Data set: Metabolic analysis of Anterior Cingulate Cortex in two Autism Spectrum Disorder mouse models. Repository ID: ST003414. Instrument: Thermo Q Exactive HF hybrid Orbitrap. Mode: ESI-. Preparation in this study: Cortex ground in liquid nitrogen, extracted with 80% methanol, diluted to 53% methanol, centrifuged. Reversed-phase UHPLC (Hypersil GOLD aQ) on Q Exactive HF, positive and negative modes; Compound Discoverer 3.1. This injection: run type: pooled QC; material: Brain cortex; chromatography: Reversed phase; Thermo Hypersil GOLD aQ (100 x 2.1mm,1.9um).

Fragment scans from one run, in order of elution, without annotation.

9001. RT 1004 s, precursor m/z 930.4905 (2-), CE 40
134.976[20],
142.399[20],
175.920[20],
220.951[21],
302.297[30],
388.053[23],
930.501[100]

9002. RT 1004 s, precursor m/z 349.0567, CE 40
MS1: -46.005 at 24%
172.935[100],
173.807[82],
202.966[85]

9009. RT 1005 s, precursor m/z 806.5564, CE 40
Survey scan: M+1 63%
78.959[43],
247.931[22],
253.220[42],
255.234[100],
269.248[25],
302.307[81],
671.465[22]

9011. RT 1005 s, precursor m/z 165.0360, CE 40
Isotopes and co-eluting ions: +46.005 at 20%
145.030[100],
146.029[16],
149.010[55]

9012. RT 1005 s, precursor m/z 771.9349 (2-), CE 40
142.051[29],
152.996[19],
177.641[18],
255.235[48],
281.250[100],
283.265[20],
290.089[30],
292.282[16],
302.287[31],
308.299[31],
438.144[25],
771.931[21],
835.286[55]

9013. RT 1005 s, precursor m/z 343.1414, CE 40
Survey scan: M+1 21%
83.117[28],
99.926[26],
176.893[31],
177.903[43],
343.140[100]

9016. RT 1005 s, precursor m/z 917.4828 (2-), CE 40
126.056[4],
138.057[3],
140.073[1],
142.051[4],
150.056[1],
154.052[5],
168.067[2],
170.046[2],
180.068[1],
229.366[1],
229.491[1],
290.089[24],
291.093[1],
308.298[2],
895.985[1],
917.481[100],
1254.751[1],
1544.879[18],
1545.863[11]

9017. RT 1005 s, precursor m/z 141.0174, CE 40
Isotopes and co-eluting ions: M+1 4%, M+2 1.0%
52.509[6],
59.014[100],
62.216[6],
83.803[5],
95.796[6],
101.452[6],
102.510[6],
115.128[6]

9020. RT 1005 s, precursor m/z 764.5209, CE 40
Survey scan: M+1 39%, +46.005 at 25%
74.008[19],
78.959[42],
126.946[19],
227.202[31],
255.235[45],
281.250[52],
302.304[66],
303.234[100],
630.846[21],
690.508[29],
764.519[24]

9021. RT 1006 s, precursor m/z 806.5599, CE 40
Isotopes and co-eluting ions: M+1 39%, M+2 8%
78.959[43],
96.961[25],
186.826[25],
253.218[38],
255.232[74],
269.245[29],
283.262[28],
302.287[100],
552.447[25],
671.464[25],
770.085[27],
790.660[28]

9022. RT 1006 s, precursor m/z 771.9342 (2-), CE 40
120.064[26],
142.051[31],
167.543[26],
172.960[29],
255.234[51],
281.250[83],
290.088[61],
308.297[40],
309.244[39],
438.144[56],
835.286[100],
1107.811[32],
1254.441[31]

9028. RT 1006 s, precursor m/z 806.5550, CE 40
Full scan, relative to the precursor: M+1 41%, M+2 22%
76.930[43],
78.959[87],
125.002[59],
253.219[52],
255.234[100],
474.329[50],
570.311[59],
671.461[69],
675.203[61],
725.289[55]

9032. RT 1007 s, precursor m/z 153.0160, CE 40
133.010[100],
153.016[21]

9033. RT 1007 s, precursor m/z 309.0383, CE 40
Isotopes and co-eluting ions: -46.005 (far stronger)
55.928[36],
75.985[37],
177.017[100],
291.028[96],
302.305[63]

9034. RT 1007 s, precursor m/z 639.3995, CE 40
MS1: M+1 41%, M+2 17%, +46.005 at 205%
73.074[12],
75.052[12],
170.137[12],
218.072[13],
302.303[54],
363.151[35],
395.175[100],
513.396[14],
639.400[25]

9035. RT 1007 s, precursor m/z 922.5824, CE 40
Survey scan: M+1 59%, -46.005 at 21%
79.055[19],
84.880[22],
127.031[19],
141.018[100],
151.123[20],
352.100[23],
579.082[21],
695.265[27]

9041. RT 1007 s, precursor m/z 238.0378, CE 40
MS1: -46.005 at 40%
59.014[100],
60.017[13],
80.968[9],
145.902[10],
150.091[10]

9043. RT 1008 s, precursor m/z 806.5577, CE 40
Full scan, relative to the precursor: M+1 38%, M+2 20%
78.959[72],
82.084[49],
253.219[61],
255.234[100],
592.838[52],
711.419[46],
730.144[53]

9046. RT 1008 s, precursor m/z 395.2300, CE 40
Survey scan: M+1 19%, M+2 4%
59.014[100],
71.002[13],
94.211[15],
259.841[12],
274.691[12]

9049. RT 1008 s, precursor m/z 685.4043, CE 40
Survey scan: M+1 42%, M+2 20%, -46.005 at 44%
73.073[27],
149.126[38],
160.889[29],
302.291[100],
381.159[95],
506.404[30],
625.383[48]

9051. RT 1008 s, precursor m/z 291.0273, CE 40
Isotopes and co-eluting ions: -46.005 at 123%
131.014[60],
145.029[40],
275.151[18],
291.028[100]

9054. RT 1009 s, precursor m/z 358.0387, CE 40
302.285[22],
302.319[23],
314.031[30],
358.041[100]

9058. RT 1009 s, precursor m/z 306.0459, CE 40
130.018[17],
131.014[28],
174.025[98],
175.021[87],
176.020[5],
218.032[7],
244.028[11],
245.024[5],
262.039[11],
288.035[100],
289.032[6],
302.274[9],
306.046[29]

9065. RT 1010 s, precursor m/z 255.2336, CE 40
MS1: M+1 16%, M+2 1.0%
149.127[1],
255.234[100]

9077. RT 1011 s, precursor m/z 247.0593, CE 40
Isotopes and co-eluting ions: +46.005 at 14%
105.040[15],
115.021[76],
142.926[25],
179.183[14],
247.061[100]

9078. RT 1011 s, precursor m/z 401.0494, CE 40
61.897[23],
217.103[24],
273.046[26],
302.291[44],
383.039[100],
401.050[50]

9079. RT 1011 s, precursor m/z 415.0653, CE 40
141.041[43],
141.127[47],
145.138[42],
358.987[45],
397.056[100],
415.065[58]

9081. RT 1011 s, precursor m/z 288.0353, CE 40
59.014[3],
112.894[3],
176.899[3],
244.029[4],
288.035[100]

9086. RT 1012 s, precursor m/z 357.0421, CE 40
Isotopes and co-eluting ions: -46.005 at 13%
145.595[13],
264.365[12],
313.035[47],
357.044[100]

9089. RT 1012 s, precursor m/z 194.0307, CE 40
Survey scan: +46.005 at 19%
59.014[33],
66.098[29],
85.082[27],
115.869[28],
130.018[100],
131.014[40],
174.025[38],
176.020[56]

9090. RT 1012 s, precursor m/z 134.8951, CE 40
120.977[9],
121.835[9],
134.895[100]

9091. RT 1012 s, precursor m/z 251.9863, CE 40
51.013[92],
80.616[100],
120.827[92],
131.561[89],
132.298[96],
245.488[97]

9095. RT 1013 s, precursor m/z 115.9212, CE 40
99.926[40],
115.921[100]

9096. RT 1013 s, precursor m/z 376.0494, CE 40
74.011[54],
195.997[52],
237.233[70],
244.027[72],
302.281[92],
358.040[100]

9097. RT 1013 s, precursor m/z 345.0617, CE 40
78.947[43],
294.094[46],
301.053[46],
303.369[53],
345.060[100]

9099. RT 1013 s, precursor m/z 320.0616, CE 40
102.870[28],
130.018[28],
131.013[40],
174.025[83],
188.040[55],
189.038[66],
288.035[53],
302.051[100],
320.064[38]

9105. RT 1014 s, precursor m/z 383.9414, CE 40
59.014[100],
132.899[33],
193.964[31],
235.975[30],
302.276[72],
302.315[40]

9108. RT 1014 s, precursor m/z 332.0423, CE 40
186.897[7],
200.021[9],
214.887[7],
218.033[8],
288.035[35],
302.305[8],
314.031[77],
332.042[100]

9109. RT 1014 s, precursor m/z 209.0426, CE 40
59.014[100],
69.806[46],
126.079[48]

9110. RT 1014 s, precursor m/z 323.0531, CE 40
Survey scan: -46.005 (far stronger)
58.843[20],
78.678[20],
81.970[26],
118.394[23],
126.641[26],
193.049[25],
241.520[21],
302.284[100]

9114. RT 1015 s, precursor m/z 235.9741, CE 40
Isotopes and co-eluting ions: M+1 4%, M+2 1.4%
59.014[100],
191.985[8],
235.974[5]

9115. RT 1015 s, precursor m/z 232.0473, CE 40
59.014[2],
86.010[3],
87.007[4],
100.026[2],
101.022[2],
130.018[2],
134.094[1],
142.925[2],
143.925[3],
187.941[2],
207.964[1],
232.047[100]

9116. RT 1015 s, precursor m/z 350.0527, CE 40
52.009[12],
213.081[13],
218.032[100],
219.028[55],
251.838[13],
288.035[33],
307.735[12],
314.031[20],
332.044[55]

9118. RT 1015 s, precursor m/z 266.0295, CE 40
61.024[40],
80.950[34],
108.989[50],
132.013[100],
133.009[88],
134.009[58],
135.005[90]

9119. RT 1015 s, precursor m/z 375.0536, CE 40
53.036[37],
100.978[45],
158.905[54],
174.140[46],
357.040[100]

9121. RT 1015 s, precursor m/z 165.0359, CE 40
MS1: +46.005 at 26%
85.224[12],
138.208[12],
145.030[100]

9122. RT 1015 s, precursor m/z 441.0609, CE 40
109.049[30],
302.285[56],
409.854[29],
441.062[100]

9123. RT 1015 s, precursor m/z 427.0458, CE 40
63.902[32],
71.100[28],
125.862[31],
149.116[41],
189.042[31],
260.198[39],
298.215[32],
427.048[100]

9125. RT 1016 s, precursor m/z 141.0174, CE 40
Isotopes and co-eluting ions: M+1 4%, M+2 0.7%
59.014[100]

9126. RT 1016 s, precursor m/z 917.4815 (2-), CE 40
143.966[21],
144.692[22],
219.702[21],
294.033[27],
302.295[28],
314.385[21],
585.009[22],
917.480[100],
931.083[26]

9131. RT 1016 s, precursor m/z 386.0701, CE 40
59.014[69],
111.969[30],
123.133[33],
192.848[31],
203.907[30],
302.278[52],
302.310[38],
386.070[100]
